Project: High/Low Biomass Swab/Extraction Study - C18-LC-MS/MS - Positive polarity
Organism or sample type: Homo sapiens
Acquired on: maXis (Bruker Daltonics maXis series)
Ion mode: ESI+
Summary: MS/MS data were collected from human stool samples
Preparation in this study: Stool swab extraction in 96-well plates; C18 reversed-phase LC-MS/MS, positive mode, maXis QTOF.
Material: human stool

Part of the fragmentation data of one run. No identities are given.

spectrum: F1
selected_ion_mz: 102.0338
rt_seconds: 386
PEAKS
(79.0190 : 75)
(82.0218 : 25)
(84.9593 : 25)
(88.0232 : 100)
(88.1089 : 8)
(88.1256 : 19)
(89.0219 : 22)
(97.0291 : 56)

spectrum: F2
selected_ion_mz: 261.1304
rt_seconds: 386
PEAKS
(77.0680 : 15)
(135.0860 : 4)
(144.0026 : 12)
(159.0041 : 11)
(160.9934 : 13)
(162.0091 : 10)
(189.9713 : 8)
(203.0350 : 9)
(219.9430 : 7)
(261.1313 : 100)

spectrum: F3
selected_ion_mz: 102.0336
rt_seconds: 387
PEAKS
(79.0189 : 79)
(82.0218 : 20)
(88.0238 : 100)
(88.0678 : 4)
(89.0182 : 22)
(91.0281 : 24)
(96.0863 : 7)
(97.0278 : 44)
(100.0316 : 17)

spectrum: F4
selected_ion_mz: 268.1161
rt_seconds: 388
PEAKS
(116.9696 : 51)
(141.1089 : 47)
(161.0136 : 49)
(172.1022 : 56)
(181.0493 : 46)
(186.0376 : 40)
(186.1124 : 100)
(222.0267 : 69)
(232.8410 : 39)
(240.9777 : 38)

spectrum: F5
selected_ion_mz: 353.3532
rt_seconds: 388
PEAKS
(101.0403 : 49)
(113.0740 : 44)
(169.0842 : 48)
(178.0043 : 45)
(252.9020 : 43)
(310.3409 : 40)
(331.3001 : 73)
(332.3055 : 47)
(351.3340 : 39)
(353.3507 : 100)

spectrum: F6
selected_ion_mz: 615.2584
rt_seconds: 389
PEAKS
(185.1139 : 25)
(301.1426 : 29)
(337.1032 : 100)
(338.1103 : 49)
(339.0992 : 25)
(347.1719 : 29)
(348.9264 : 26)
(405.0664 : 26)
(569.4156 : 26)
(573.2125 : 29)

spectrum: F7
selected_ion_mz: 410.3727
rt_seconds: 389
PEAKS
(96.0902 : 57)
(186.8682 : 51)
(271.1207 : 52)
(282.9838 : 51)
(311.2101 : 60)
(344.2073 : 52)
(364.3419 : 49)
(376.3150 : 62)
(385.2672 : 58)
(410.3728 : 100)

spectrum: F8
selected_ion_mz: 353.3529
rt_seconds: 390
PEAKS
(87.0408 : 17)
(99.0635 : 26)
(185.1680 : 19)
(262.0641 : 17)
(295.0020 : 16)
(320.8020 : 23)
(331.2192 : 21)
(331.3039 : 21)
(343.1348 : 18)
(353.3523 : 100)

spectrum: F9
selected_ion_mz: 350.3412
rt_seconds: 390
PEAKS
(97.0962 : 15)
(113.1290 : 15)
(172.1017 : 14)
(191.0936 : 18)
(198.1779 : 16)
(219.1799 : 17)
(239.1201 : 16)
(256.9398 : 15)
(329.1131 : 15)
(350.3403 : 100)

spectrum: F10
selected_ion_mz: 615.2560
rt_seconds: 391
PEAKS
(143.8833 : 29)
(310.2710 : 32)
(337.1061 : 100)
(338.1061 : 49)
(339.1042 : 27)
(360.1908 : 32)
(426.6585 : 30)
(476.5500 : 27)
(554.2604 : 23)
(593.3211 : 34)

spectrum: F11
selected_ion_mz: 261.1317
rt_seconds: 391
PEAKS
(87.0446 : 17)
(90.9760 : 20)
(150.0436 : 19)
(178.9846 : 25)
(183.1474 : 17)
(184.1006 : 20)
(186.1489 : 19)
(196.9871 : 19)
(229.1124 : 25)
(261.1301 : 100)

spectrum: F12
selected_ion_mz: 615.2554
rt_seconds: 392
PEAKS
(227.1964 : 18)
(298.0424 : 20)
(317.2972 : 18)
(323.1890 : 19)
(337.1022 : 100)
(338.0961 : 27)
(367.1293 : 18)
(433.1597 : 20)
(441.1659 : 21)
(581.3410 : 18)

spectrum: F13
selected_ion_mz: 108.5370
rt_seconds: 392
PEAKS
(80.5734 : 16)
(89.6346 : 11)
(97.5124 : 46)
(98.5112 : 100)
(107.0158 : 41)

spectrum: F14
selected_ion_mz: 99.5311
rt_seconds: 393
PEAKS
(78.0012 : 31)
(79.0176 : 74)
(88.0287 : 61)
(97.0105 : 51)
(97.0261 : 100)

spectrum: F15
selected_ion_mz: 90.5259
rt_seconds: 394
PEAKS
(79.0196 : 100)
(88.0045 : 50)
(88.0239 : 65)
(89.0126 : 24)

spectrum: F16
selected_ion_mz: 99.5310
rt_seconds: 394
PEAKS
(87.0020 : 50)
(90.5253 : 100)
(90.5783 : 14)
(97.0320 : 91)

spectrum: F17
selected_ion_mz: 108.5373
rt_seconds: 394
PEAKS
(86.0053 : 64)
(93.0568 : 43)
(96.0096 : 88)
(97.0105 : 68)
(97.0340 : 80)
(97.9940 : 55)
(99.0162 : 100)

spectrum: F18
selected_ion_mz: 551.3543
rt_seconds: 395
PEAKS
(209.1085 : 27)
(210.1131 : 31)
(242.0377 : 30)
(254.1116 : 32)
(262.1353 : 29)
(274.1413 : 32)
(338.2838 : 34)
(435.1982 : 31)
(486.9056 : 31)
(551.3547 : 100)

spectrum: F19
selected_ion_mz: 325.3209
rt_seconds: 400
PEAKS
(114.0912 : 29)
(127.1485 : 24)
(135.1207 : 22)
(137.1296 : 20)
(212.0946 : 27)
(245.0129 : 22)
(250.7442 : 24)
(286.0728 : 21)
(323.2549 : 23)
(325.3219 : 100)

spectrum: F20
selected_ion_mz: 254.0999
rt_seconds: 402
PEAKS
(87.0412 : 20)
(133.0875 : 20)
(137.0783 : 17)
(143.0998 : 22)
(172.0979 : 68)
(173.0978 : 19)
(224.1529 : 16)
(231.1452 : 17)
(239.1417 : 18)
(254.0999 : 100)

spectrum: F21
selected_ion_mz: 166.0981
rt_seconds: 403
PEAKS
(91.0519 : 48)
(119.8535 : 54)
(123.0987 : 41)
(124.0892 : 98)
(125.1054 : 39)
(125.9898 : 43)
(145.0208 : 40)
(149.0710 : 46)
(153.9975 : 52)
(166.1007 : 100)

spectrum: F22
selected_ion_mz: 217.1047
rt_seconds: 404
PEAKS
(80.9521 : 35)
(87.0501 : 31)
(106.0369 : 29)
(145.0854 : 32)
(158.0777 : 32)
(172.0961 : 33)
(173.1074 : 27)
(191.1239 : 35)
(194.9952 : 26)
(217.1045 : 100)

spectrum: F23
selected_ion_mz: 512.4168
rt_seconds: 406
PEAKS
(142.0931 : 53)
(176.1076 : 49)
(233.0709 : 100)
(233.0928 : 52)
(267.2197 : 82)
(355.2649 : 54)
(367.1939 : 54)
(431.9563 : 50)
(473.0974 : 50)
(512.4197 : 57)

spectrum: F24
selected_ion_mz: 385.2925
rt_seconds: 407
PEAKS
(172.0939 : 37)
(224.0903 : 42)
(254.0986 : 50)
(313.9697 : 34)
(317.2014 : 32)
(325.2329 : 32)
(325.6956 : 28)
(354.7329 : 29)
(360.2739 : 29)
(385.2909 : 100)

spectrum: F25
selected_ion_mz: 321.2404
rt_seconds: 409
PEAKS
(133.0854 : 28)
(152.0301 : 30)
(155.1667 : 36)
(199.0350 : 29)
(206.0748 : 31)
(236.0312 : 24)
(265.2603 : 28)
(292.1950 : 26)
(305.2730 : 26)
(321.2366 : 100)

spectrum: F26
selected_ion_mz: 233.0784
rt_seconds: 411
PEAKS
(130.9996 : 32)
(132.9776 : 19)
(144.0742 : 29)
(149.9851 : 26)
(158.0104 : 22)
(172.1013 : 28)
(190.9646 : 19)
(191.9219 : 22)
(222.0800 : 24)
(233.0770 : 100)

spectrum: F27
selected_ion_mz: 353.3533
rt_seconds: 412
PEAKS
(93.0644 : 16)
(131.0871 : 19)
(167.1433 : 17)
(270.8068 : 17)
(305.0334 : 19)
(313.2869 : 24)
(331.3019 : 44)
(332.3111 : 19)
(351.3505 : 23)
(353.3550 : 100)

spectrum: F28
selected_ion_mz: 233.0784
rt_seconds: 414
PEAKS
(95.0873 : 4)
(133.9838 : 30)
(164.0960 : 30)
(172.0968 : 86)
(173.0970 : 31)
(183.9986 : 12)
(192.9452 : 29)
(216.1150 : 16)
(233.0793 : 100)

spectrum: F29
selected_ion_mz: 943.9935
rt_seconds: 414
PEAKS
(107.0528 : 62)
(255.1235 : 64)
(395.2357 : 50)
(559.3323 : 72)
(585.1367 : 53)
(655.8694 : 50)
(676.0014 : 48)
(911.5323 : 76)
(930.7631 : 51)
(943.9905 : 100)

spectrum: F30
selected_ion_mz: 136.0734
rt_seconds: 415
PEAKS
(96.0415 : 36)
(117.1159 : 4)
(136.0769 : 100)

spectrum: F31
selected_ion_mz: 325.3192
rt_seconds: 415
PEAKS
(114.0869 : 23)
(167.1098 : 26)
(172.0887 : 23)
(177.0005 : 23)
(187.0015 : 23)
(212.0858 : 23)
(281.0408 : 22)
(308.2711 : 24)
(310.9158 : 22)
(325.3239 : 100)

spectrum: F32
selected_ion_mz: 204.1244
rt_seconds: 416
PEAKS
(130.0862 : 67)
(144.1052 : 79)
(147.0051 : 53)
(149.0952 : 63)
(163.0051 : 63)
(179.0005 : 89)
(186.0864 : 51)
(187.0042 : 78)
(188.0988 : 62)
(204.1246 : 100)

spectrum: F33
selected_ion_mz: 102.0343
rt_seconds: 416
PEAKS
(79.0180 : 100)
(88.0224 : 48)
(97.0288 : 51)

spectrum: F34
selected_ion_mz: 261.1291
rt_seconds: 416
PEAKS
(90.9721 : 15)
(127.0385 : 11)
(151.0412 : 12)
(184.0950 : 21)
(186.1189 : 11)
(187.1102 : 12)
(188.0196 : 8)
(200.1274 : 15)
(214.0533 : 12)
(261.1325 : 100)

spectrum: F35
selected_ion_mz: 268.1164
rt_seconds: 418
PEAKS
(95.0852 : 43)
(132.9845 : 47)
(172.0958 : 100)
(173.0995 : 65)
(194.0873 : 70)
(197.1628 : 45)
(212.1495 : 56)
(213.1265 : 53)
(221.1582 : 56)
(229.2116 : 42)

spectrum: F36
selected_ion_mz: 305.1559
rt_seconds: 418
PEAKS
(149.0976 : 18)
(152.9998 : 18)
(169.0584 : 21)
(188.0824 : 19)
(188.1478 : 20)
(231.1299 : 16)
(247.2148 : 15)
(259.9154 : 22)
(288.2355 : 17)
(305.1572 : 100)

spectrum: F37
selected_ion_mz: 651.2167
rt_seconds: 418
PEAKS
(215.0552 : 88)
(297.0202 : 95)
(337.1241 : 93)
(338.3492 : 72)
(342.8513 : 75)
(365.1318 : 77)
(395.1721 : 85)
(405.1266 : 100)
(442.2353 : 73)
(558.3448 : 80)

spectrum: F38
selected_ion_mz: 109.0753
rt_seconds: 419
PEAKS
(81.0881 : 86)
(87.0019 : 60)
(94.0586 : 65)
(98.0156 : 52)
(109.0737 : 100)

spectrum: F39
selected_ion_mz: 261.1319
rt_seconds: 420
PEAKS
(125.0697 : 22)
(143.9667 : 20)
(150.0727 : 21)
(178.1105 : 16)
(201.1610 : 16)
(207.1578 : 22)
(220.1317 : 18)
(237.0922 : 17)
(242.1796 : 18)
(261.1310 : 100)

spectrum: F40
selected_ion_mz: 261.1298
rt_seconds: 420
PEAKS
(124.1111 : 8)
(125.0320 : 10)
(175.9810 : 7)
(184.0983 : 8)
(188.0933 : 9)
(203.0633 : 7)
(217.9484 : 7)
(219.1329 : 10)
(227.1693 : 9)
(261.1307 : 100)

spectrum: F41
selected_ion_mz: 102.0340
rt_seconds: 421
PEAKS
(79.0177 : 77)
(88.0262 : 99)
(90.0265 : 17)
(91.0253 : 46)
(92.0239 : 48)
(97.0286 : 100)
(97.0770 : 10)

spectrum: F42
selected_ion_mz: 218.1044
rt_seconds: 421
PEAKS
(105.0341 : 56)
(134.9335 : 7)
(158.0779 : 59)
(159.0868 : 72)
(176.9820 : 87)
(177.1301 : 81)
(177.8877 : 69)
(183.9527 : 100)
(192.1064 : 71)
(205.0428 : 71)

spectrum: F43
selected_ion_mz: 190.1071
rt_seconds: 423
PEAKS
(87.0442 : 39)
(109.1010 : 28)
(113.9743 : 21)
(121.0798 : 24)
(126.9892 : 24)
(130.0862 : 23)
(135.8797 : 33)
(162.0571 : 26)
(167.9770 : 23)
(190.1108 : 100)

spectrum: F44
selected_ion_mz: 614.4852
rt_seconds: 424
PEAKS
(225.8825 : 57)
(240.0894 : 46)
(265.1079 : 53)
(328.7776 : 45)
(339.8685 : 43)
(399.0785 : 43)
(409.1461 : 46)
(593.5292 : 52)
(597.4548 : 48)
(614.4813 : 100)

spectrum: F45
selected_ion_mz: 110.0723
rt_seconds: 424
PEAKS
(87.0037 : 41)
(96.0083 : 38)
(97.0279 : 76)
(98.9606 : 24)
(99.9441 : 54)
(110.0699 : 100)

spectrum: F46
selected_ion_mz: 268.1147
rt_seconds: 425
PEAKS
(97.0966 : 24)
(98.9845 : 34)
(172.0974 : 57)
(186.1139 : 52)
(200.0432 : 25)
(211.2062 : 47)
(229.2149 : 100)
(229.2527 : 31)
(249.1600 : 24)
(268.1180 : 81)

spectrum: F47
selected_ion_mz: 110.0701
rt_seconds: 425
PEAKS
(87.0038 : 71)
(88.0193 : 99)
(88.9282 : 6)
(95.0272 : 6)
(97.0280 : 100)

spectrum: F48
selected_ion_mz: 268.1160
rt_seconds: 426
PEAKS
(85.1060 : 31)
(89.0633 : 41)
(167.1434 : 37)
(172.0949 : 72)
(186.1127 : 97)
(211.2047 : 71)
(229.1456 : 34)
(229.2199 : 100)
(247.2289 : 40)
(268.1142 : 82)

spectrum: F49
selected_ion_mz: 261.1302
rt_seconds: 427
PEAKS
(125.0699 : 12)
(135.0607 : 18)
(152.0914 : 16)
(158.0730 : 12)
(187.1186 : 15)
(190.1276 : 18)
(198.0014 : 14)
(243.1214 : 15)
(244.0616 : 13)
(261.1306 : 100)

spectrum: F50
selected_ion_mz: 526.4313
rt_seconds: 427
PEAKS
(127.1530 : 68)
(131.0702 : 55)
(133.0917 : 70)
(135.1208 : 65)
(177.1038 : 60)
(212.0918 : 51)
(311.2632 : 61)
(337.1073 : 100)
(411.1196 : 54)
(469.3171 : 55)

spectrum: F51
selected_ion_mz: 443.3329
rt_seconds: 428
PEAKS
(232.2346 : 7)
(236.9760 : 7)
(283.3554 : 8)
(303.1999 : 7)
(318.2150 : 10)
(337.1071 : 8)
(337.8705 : 8)
(350.2054 : 8)
(398.2690 : 7)
(443.3315 : 100)

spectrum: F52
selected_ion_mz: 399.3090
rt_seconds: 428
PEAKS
(87.0409 : 10)
(120.0800 : 11)
(155.0528 : 10)
(218.9623 : 10)
(243.0685 : 15)
(251.1221 : 11)
(254.0956 : 10)
(311.2981 : 9)
(337.1071 : 10)
(399.3098 : 100)

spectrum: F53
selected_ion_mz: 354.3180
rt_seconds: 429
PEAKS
(91.0405 : 16)
(131.0874 : 16)
(155.1221 : 17)
(175.0880 : 18)
(181.1670 : 20)
(296.2703 : 16)
(303.1876 : 18)
(331.3014 : 100)
(332.3069 : 28)
(354.3187 : 57)

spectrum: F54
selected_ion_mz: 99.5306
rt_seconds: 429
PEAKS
(78.9981 : 61)
(86.9593 : 55)
(88.0259 : 100)
(88.0715 : 31)

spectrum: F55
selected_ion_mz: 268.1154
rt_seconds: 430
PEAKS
(97.9900 : 31)
(136.0699 : 37)
(167.1664 : 30)
(171.1251 : 31)
(172.0954 : 34)
(186.1120 : 100)
(194.0735 : 31)
(227.2413 : 31)
(229.2148 : 33)
(268.1145 : 66)

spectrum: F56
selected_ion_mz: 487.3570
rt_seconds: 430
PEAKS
(108.0590 : 22)
(181.1108 : 20)
(219.0770 : 18)
(254.0940 : 19)
(255.1075 : 17)
(285.1722 : 19)
(329.1890 : 17)
(403.0883 : 17)
(469.8251 : 19)
(487.3582 : 100)

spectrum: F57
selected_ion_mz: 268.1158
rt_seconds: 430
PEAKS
(101.0623 : 89)
(108.0797 : 46)
(159.1219 : 48)
(172.0953 : 100)
(189.1555 : 62)
(212.1490 : 58)
(221.1536 : 52)
(226.0171 : 51)
(229.2201 : 78)
(268.1176 : 75)

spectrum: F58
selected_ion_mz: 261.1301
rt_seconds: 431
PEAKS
(116.0297 : 18)
(141.8254 : 14)
(160.0714 : 16)
(200.1500 : 10)
(202.9472 : 8)
(203.1313 : 21)
(208.0745 : 8)
(232.1770 : 14)
(237.9134 : 14)
(261.1291 : 100)

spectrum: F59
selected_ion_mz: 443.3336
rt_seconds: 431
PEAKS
(170.1900 : 24)
(194.0762 : 25)
(212.0916 : 37)
(254.1050 : 73)
(268.1207 : 23)
(306.9008 : 24)
(331.2193 : 22)
(333.2777 : 24)
(382.8945 : 24)
(443.3344 : 100)

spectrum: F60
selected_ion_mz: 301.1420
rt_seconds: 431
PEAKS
(111.0829 : 47)
(161.1346 : 51)
(175.1143 : 39)
(183.1069 : 51)
(189.1254 : 60)
(240.2683 : 51)
(240.8511 : 58)
(256.1501 : 52)
(282.1551 : 43)
(301.1406 : 100)

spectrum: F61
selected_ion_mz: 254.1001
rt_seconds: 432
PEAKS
(87.0460 : 9)
(136.0768 : 11)
(150.9899 : 10)
(172.0970 : 41)
(174.1002 : 11)
(175.1064 : 9)
(186.1115 : 11)
(195.1746 : 11)
(220.1287 : 14)
(254.0998 : 100)

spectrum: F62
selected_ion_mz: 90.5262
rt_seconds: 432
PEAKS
(79.0193 : 100)
(88.0043 : 29)
(88.8175 : 13)
(90.5254 : 47)

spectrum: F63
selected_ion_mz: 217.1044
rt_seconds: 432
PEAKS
(80.9503 : 31)
(118.0666 : 20)
(150.0849 : 25)
(158.0778 : 26)
(160.0940 : 18)
(175.1064 : 24)
(189.0078 : 23)
(193.1190 : 14)
(198.1831 : 18)
(217.1054 : 100)

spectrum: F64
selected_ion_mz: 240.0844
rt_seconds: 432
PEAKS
(95.0833 : 55)
(113.1332 : 49)
(141.1608 : 49)
(146.1025 : 62)
(158.0803 : 59)
(172.0946 : 100)
(173.0982 : 48)
(183.1149 : 73)
(221.2245 : 47)
(223.9980 : 56)

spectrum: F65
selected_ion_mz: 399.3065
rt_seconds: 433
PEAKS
(139.1109 : 24)
(195.0940 : 25)
(254.1018 : 27)
(268.1239 : 29)
(299.1690 : 25)
(307.1829 : 25)
(313.0156 : 28)
(344.2258 : 27)
(354.1302 : 24)
(399.3068 : 100)

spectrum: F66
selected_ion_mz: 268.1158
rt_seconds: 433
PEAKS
(82.9445 : 28)
(107.0836 : 32)
(142.0741 : 37)
(172.0985 : 54)
(186.1113 : 100)
(204.0276 : 30)
(221.1121 : 29)
(229.2160 : 65)
(244.2850 : 29)
(268.1137 : 72)

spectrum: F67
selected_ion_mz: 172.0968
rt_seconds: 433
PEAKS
(84.9647 : 71)
(87.0445 : 59)
(95.0872 : 49)
(126.9803 : 44)
(131.9296 : 51)
(153.9579 : 47)
(154.9688 : 39)
(155.9800 : 46)
(170.0551 : 36)
(172.0929 : 100)

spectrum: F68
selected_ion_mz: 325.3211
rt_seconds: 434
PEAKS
(95.0891 : 60)
(98.0943 : 48)
(213.1874 : 52)
(244.1638 : 76)
(267.1610 : 98)
(267.2845 : 48)
(281.1240 : 52)
(284.0015 : 50)
(303.1817 : 64)
(325.3213 : 100)

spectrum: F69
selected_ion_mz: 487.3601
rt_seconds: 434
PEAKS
(171.0600 : 19)
(172.0975 : 37)
(177.1353 : 23)
(205.0598 : 20)
(254.1017 : 23)
(255.0121 : 22)
(323.2173 : 24)
(325.2615 : 22)
(379.3274 : 21)
(487.3595 : 100)

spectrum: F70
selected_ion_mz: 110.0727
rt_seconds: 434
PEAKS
(87.0037 : 45)
(88.0304 : 45)
(94.1241 : 33)
(110.0755 : 100)

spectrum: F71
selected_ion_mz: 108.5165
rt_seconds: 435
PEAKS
(87.0037 : 100)
(94.3924 : 8)
(97.5182 : 37)

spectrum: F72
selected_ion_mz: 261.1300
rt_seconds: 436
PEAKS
(191.0139 : 37)
(193.1134 : 26)
(201.1638 : 17)
(218.1391 : 21)
(225.1420 : 27)
(241.9877 : 34)
(244.1420 : 20)
(245.0282 : 26)
(261.1328 : 100)

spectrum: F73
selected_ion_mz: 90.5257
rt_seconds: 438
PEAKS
(79.0157 : 48)
(88.0220 : 100)

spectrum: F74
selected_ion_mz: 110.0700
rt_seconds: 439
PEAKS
(77.9976 : 70)
(98.7927 : 18)
(100.2465 : 27)
(110.0666 : 100)

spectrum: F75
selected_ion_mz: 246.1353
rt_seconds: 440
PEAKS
(107.0631 : 37)
(124.0878 : 100)
(187.1240 : 32)
(201.1443 : 32)
(203.1310 : 42)
(204.1216 : 33)
(212.1412 : 55)
(228.1204 : 33)
(229.0944 : 37)
(246.1345 : 41)

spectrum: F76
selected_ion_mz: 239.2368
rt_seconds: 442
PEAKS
(86.1030 : 53)
(113.1290 : 53)
(127.1471 : 100)
(151.1537 : 46)
(158.0779 : 45)
(158.0979 : 46)
(172.0970 : 57)
(196.9452 : 45)
(213.1585 : 57)
(239.2339 : 61)

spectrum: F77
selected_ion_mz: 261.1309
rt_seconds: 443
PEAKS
(125.0380 : 24)
(134.0919 : 19)
(135.0884 : 22)
(136.0421 : 18)
(150.9974 : 23)
(213.9023 : 18)
(227.1605 : 17)
(232.1135 : 22)
(244.0833 : 18)
(261.1309 : 100)

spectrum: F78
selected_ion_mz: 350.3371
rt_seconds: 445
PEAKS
(80.9522 : 68)
(103.0589 : 65)
(123.0855 : 70)
(151.1562 : 67)
(158.9841 : 55)
(180.1436 : 63)
(216.9166 : 50)
(266.1516 : 60)
(277.2343 : 100)
(310.0437 : 74)

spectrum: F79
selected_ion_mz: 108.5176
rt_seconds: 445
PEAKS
(79.2652 : 53)
(87.1671 : 7)
(98.5115 : 56)
(99.5173 : 100)

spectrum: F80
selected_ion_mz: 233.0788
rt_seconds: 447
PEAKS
(87.0538 : 26)
(119.9536 : 20)
(134.0688 : 15)
(172.1001 : 62)
(192.1339 : 19)
(192.9726 : 31)
(196.1284 : 13)
(233.0782 : 100)

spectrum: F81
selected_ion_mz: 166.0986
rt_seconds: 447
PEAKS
(95.0910 : 19)
(107.0754 : 17)
(107.9619 : 18)
(123.0943 : 26)
(124.0866 : 66)
(125.0809 : 20)
(126.0794 : 22)
(143.9930 : 18)
(166.0978 : 100)

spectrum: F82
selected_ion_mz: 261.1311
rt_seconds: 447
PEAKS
(98.9844 : 34)
(148.1185 : 32)
(179.0936 : 28)
(183.0907 : 36)
(200.1303 : 54)
(225.1570 : 33)
(243.2265 : 33)
(247.1210 : 29)
(259.1179 : 43)
(261.1332 : 100)

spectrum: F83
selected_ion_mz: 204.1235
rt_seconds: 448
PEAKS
(83.0586 : 49)
(101.0583 : 48)
(143.0640 : 56)
(144.1051 : 35)
(145.8623 : 13)
(147.0557 : 69)
(161.9812 : 47)
(164.9884 : 33)
(188.0933 : 40)
(204.1196 : 100)

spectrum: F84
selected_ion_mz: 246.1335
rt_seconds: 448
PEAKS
(83.0894 : 55)
(107.9639 : 44)
(124.0854 : 48)
(172.0997 : 56)
(173.0969 : 53)
(186.1076 : 51)
(194.1454 : 100)
(212.1506 : 61)
(221.1506 : 53)
(227.1783 : 62)

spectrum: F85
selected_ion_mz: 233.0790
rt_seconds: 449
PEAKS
(87.0501 : 42)
(113.8682 : 29)
(130.0863 : 49)
(151.9467 : 25)
(160.0915 : 33)
(172.0981 : 100)
(173.0551 : 42)
(173.0956 : 37)
(174.0949 : 22)
(192.1450 : 29)

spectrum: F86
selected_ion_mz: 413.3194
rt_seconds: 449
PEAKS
(168.0904 : 12)
(172.0991 : 22)
(225.0199 : 11)
(287.2137 : 10)
(296.1129 : 12)
(305.3180 : 12)
(345.3334 : 11)
(378.3060 : 11)
(396.1648 : 12)
(413.3224 : 100)

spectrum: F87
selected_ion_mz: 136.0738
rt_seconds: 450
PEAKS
(94.0664 : 30)
(109.0762 : 17)
(117.9544 : 27)
(132.0668 : 33)
(136.0751 : 100)

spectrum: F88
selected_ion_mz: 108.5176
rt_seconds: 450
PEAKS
(101.3484 : 100)

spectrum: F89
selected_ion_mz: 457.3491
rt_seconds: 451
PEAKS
(172.0967 : 44)
(173.0735 : 45)
(186.1171 : 65)
(197.0792 : 53)
(225.1334 : 48)
(254.0925 : 41)
(322.2462 : 42)
(343.1352 : 48)
(365.0751 : 50)
(457.3441 : 100)

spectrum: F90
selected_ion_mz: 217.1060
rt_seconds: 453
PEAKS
(109.0741 : 25)
(125.0453 : 20)
(133.0808 : 26)
(133.9722 : 21)
(144.0980 : 24)
(158.0803 : 16)
(175.9757 : 15)
(190.0973 : 14)
(215.1981 : 7)
(217.1063 : 100)

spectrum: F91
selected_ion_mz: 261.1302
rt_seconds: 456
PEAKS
(143.9954 : 14)
(147.0485 : 18)
(156.9450 : 11)
(159.1044 : 15)
(160.8799 : 12)
(173.0970 : 20)
(186.1108 : 15)
(219.0594 : 12)
(237.9012 : 12)
(261.1299 : 100)

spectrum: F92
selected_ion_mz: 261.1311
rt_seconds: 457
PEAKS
(101.0603 : 18)
(101.0903 : 21)
(134.1702 : 20)
(156.9550 : 13)
(159.1696 : 16)
(198.1020 : 21)
(203.0492 : 19)
(225.1065 : 10)
(259.1916 : 16)
(261.1304 : 100)

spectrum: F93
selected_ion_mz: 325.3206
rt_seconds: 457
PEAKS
(95.0884 : 65)
(109.1011 : 51)
(133.0877 : 36)
(163.0610 : 31)
(163.1092 : 39)
(267.2678 : 100)
(285.2771 : 99)
(286.2798 : 30)
(322.2603 : 30)
(325.3182 : 69)

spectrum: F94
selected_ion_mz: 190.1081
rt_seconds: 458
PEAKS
(87.0436 : 36)
(105.9674 : 34)
(130.0858 : 61)
(132.0530 : 28)
(149.0225 : 27)
(158.0554 : 36)
(172.0940 : 29)
(174.0505 : 36)
(185.0924 : 26)
(190.1113 : 100)

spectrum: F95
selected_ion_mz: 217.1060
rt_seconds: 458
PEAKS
(144.1028 : 23)
(158.0854 : 60)
(160.0840 : 35)
(176.0813 : 40)
(177.1090 : 16)
(202.7717 : 4)
(217.1073 : 100)

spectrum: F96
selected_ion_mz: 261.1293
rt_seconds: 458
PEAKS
(109.0305 : 20)
(119.0517 : 11)
(123.1142 : 12)
(147.1113 : 15)
(184.1011 : 13)
(201.8950 : 12)
(203.0492 : 16)
(227.1305 : 9)
(242.0715 : 16)
(261.1308 : 100)

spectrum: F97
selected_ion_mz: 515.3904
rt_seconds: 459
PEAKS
(143.9931 : 22)
(153.1008 : 21)
(212.0772 : 21)
(241.1043 : 26)
(272.1400 : 21)
(307.1740 : 26)
(325.2187 : 23)
(452.9191 : 23)
(513.1781 : 22)
(515.3901 : 100)

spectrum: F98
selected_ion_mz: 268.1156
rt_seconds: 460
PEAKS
(82.0722 : 26)
(99.1188 : 27)
(113.1301 : 25)
(172.0959 : 55)
(185.0815 : 23)
(186.1104 : 100)
(187.1130 : 23)
(223.0855 : 24)
(231.0786 : 26)
(268.1169 : 66)

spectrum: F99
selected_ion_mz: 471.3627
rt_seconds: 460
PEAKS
(219.1770 : 10)
(229.0972 : 11)
(240.0279 : 13)
(256.1246 : 12)
(337.0974 : 12)
(337.1362 : 11)
(357.1335 : 9)
(372.1556 : 10)
(469.3740 : 11)
(471.3643 : 100)

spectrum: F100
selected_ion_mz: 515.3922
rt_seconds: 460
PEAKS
(133.0868 : 60)
(210.9090 : 54)
(217.1010 : 55)
(234.1047 : 67)
(268.1141 : 93)
(280.9108 : 58)
(457.3427 : 56)
(470.1828 : 53)
(472.2328 : 54)
(515.3909 : 100)
